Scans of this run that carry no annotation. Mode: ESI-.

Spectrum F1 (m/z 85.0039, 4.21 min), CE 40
57.993 [6] 85.004 [100]

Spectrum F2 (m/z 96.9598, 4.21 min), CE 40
78.959 [100] 79.957 [3] 96.960 [66]

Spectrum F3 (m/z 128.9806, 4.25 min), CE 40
50.825 [12] 60.785 [13] 60.992 [25] 62.567 [11] 77.446 [11] 79.389 [12] 81.129 [11] 85.760 [11] 88.785 [12] 88.988 [100] 90.174 [11] 95.212 [10] 110.970 [83]

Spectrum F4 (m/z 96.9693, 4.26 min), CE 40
78.958 [100] 79.957 [2] 96.969 [18]

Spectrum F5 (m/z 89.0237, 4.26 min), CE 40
60.992 [100] 89.024 [1]

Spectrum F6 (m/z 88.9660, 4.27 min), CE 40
60.992 [100]

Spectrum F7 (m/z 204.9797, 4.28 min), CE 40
59.917 [5] 60.992 [25] 61.010 [12] 88.987 [100] 92.083 [25] 92.088 [7] 114.984 [13] 116.978 [9] 125.025 [28] 132.995 [23] 160.968 [12]

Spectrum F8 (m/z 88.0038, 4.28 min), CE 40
60.992 [100]

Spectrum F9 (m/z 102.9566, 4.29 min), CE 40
57.034 [6] 59.013 [100] 74.961 [4]

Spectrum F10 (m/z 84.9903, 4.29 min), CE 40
57.993 [100] 74.906 [17] 76.886 [15] 79.044 [17]

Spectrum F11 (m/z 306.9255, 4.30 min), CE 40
90.971 [31] 106.966 [1] 144.946 [100] 216.931 [14]

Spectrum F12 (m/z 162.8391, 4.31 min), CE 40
72.993 [15] 100.988 [9] 114.078 [7] 118.993 [60] 162.839 [100]

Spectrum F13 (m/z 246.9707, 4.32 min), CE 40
74.915 [17] 91.060 [21] 92.083 [51] 92.087 [20] 116.984 [100] 128.969 [31] 138.965 [38]

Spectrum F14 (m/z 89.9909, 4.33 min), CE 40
60.992 [100] 61.996 [3] 89.991 [5]

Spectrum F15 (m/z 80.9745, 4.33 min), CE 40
57.848 [100] 63.545 [98] 64.825 [98] 73.430 [99]

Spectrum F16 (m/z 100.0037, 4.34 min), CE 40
72.993 [100] 100.004 [14]

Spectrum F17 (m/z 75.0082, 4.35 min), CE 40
53.912 [2] 72.993 [3] 75.008 [100]

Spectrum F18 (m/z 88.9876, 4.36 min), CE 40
60.992 [100] 88.988 [57]

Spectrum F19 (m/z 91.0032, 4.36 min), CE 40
60.993 [90] 61.996 [35] 62.997 [100] 72.992 [19]

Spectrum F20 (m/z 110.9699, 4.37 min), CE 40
54.600 [71] 57.593 [75] 84.237 [63] 92.085 [100] 110.970 [100]

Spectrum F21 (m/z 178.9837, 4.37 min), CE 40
59.013 [2] 60.992 [28] 71.013 [1] 88.988 [100] 89.024 [1] 90.978 [1] 90.998 [11] 96.988 [5] 122.959 [2] 134.968 [16] 134.988 [8] 150.954 [2]

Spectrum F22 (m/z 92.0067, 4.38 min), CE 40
60.993 [45] 62.997 [100] 65.014 [94] 72.993 [62]

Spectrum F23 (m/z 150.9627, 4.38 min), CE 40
96.989 [100] 106.973 [46] 150.963 [37]

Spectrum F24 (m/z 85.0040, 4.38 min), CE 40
56.982 [1] 57.993 [4] 80.104 [1] 85.004 [100]

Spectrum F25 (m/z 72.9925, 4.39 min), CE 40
53.342 [2] 70.531 [2] 72.993 [100]

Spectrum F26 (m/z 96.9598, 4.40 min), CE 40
78.959 [100] 79.957 [2] 96.960 [48]

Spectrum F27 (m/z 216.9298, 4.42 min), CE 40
56.895 [6] 88.988 [11] 90.971 [58] 92.085 [13] 126.944 [6] 144.946 [100]

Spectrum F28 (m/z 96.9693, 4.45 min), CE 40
78.959 [100] 79.957 [2] 96.969 [17]

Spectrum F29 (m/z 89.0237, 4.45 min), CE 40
60.992 [100]

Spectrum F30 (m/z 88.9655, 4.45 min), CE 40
60.992 [100]

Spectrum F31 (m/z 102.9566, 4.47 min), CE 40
57.034 [9] 59.013 [100] 74.961 [8]

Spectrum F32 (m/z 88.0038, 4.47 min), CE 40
60.992 [100]

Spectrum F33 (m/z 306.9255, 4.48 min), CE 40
90.971 [30] 144.946 [100] 216.931 [13]

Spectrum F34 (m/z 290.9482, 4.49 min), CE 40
58.417 [8] 59.418 [9] 61.117 [10] 62.623 [9] 66.683 [8] 74.993 [19] 128.968 [100] 152.860 [11]

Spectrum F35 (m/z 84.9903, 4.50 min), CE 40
57.993 [100]

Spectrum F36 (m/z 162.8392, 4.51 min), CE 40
65.939 [8] 72.993 [19] 100.988 [8] 118.993 [67] 162.839 [100]

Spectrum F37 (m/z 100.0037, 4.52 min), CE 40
72.993 [100] 100.004 [14]

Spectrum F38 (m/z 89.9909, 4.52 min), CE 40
60.992 [100] 61.996 [4] 89.991 [6]

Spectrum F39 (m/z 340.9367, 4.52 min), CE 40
52.595 [95] 68.246 [76] 95.262 [87] 147.682 [100] 164.935 [85] 175.865 [82] 242.442 [99]

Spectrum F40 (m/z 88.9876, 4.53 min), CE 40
60.992 [100] 88.988 [67]

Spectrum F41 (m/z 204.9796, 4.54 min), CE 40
60.992 [22] 61.010 [27] 82.902 [7] 88.988 [100] 92.085 [5] 114.985 [7] 125.874 [7] 132.995 [24] 152.989 [6]

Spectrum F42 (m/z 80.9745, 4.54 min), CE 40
53.110 [87] 55.192 [91] 66.469 [100]

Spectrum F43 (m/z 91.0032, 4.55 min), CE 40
60.992 [91] 61.996 [62] 62.997 [100] 72.993 [14]

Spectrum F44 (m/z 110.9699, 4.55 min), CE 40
51.326 [84] 84.632 [84] 97.456 [100] 104.544 [92]

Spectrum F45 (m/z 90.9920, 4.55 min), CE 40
60.992 [84] 61.996 [52] 62.997 [100] 72.993 [40] 90.992 [85]

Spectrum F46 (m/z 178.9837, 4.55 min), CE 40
59.013 [1] 60.992 [29] 88.988 [100] 90.978 [3] 90.998 [8] 96.988 [5] 134.968 [15] 134.988 [3] 150.955 [2]

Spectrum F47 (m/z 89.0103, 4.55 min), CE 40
60.992 [100]

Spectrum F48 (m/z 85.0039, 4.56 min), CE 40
57.993 [6] 85.004 [100]

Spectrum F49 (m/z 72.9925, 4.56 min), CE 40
54.747 [2] 69.359 [2] 72.993 [100]

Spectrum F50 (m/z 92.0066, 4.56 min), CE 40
60.993 [13] 62.997 [100] 65.014 [81] 66.885 [10] 68.956 [10] 72.993 [45]

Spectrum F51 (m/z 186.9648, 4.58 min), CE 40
51.955 [3] 60.992 [20] 88.988 [100] 132.918 [4]

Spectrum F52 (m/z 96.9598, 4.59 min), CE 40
78.959 [100] 79.957 [2] 96.960 [44]

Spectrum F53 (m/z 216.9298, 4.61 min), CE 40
88.988 [12] 90.971 [47] 92.084 [13] 144.946 [100]

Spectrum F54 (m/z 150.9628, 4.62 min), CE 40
81.926 [6] 96.989 [100] 106.973 [46] 106.991 [8] 150.963 [70]

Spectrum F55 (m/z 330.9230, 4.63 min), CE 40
53.267 [15] 61.422 [16] 94.311 [17] 123.462 [17] 135.797 [20] 144.946 [100] 149.100 [17] 207.359 [21] 238.913 [41]

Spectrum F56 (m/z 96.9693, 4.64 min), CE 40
78.959 [100] 79.957 [2] 96.969 [17]

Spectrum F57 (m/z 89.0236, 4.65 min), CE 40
60.992 [100]

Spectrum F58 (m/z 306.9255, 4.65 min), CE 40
90.971 [32] 144.946 [100] 216.931 [12]

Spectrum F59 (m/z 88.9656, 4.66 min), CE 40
60.992 [100]

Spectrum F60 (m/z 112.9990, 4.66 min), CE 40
68.995 [100] 112.999 [1]

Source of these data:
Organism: Canis lupus familiaris
Acquired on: Thermo Q Exactive Orbitrap
Sample: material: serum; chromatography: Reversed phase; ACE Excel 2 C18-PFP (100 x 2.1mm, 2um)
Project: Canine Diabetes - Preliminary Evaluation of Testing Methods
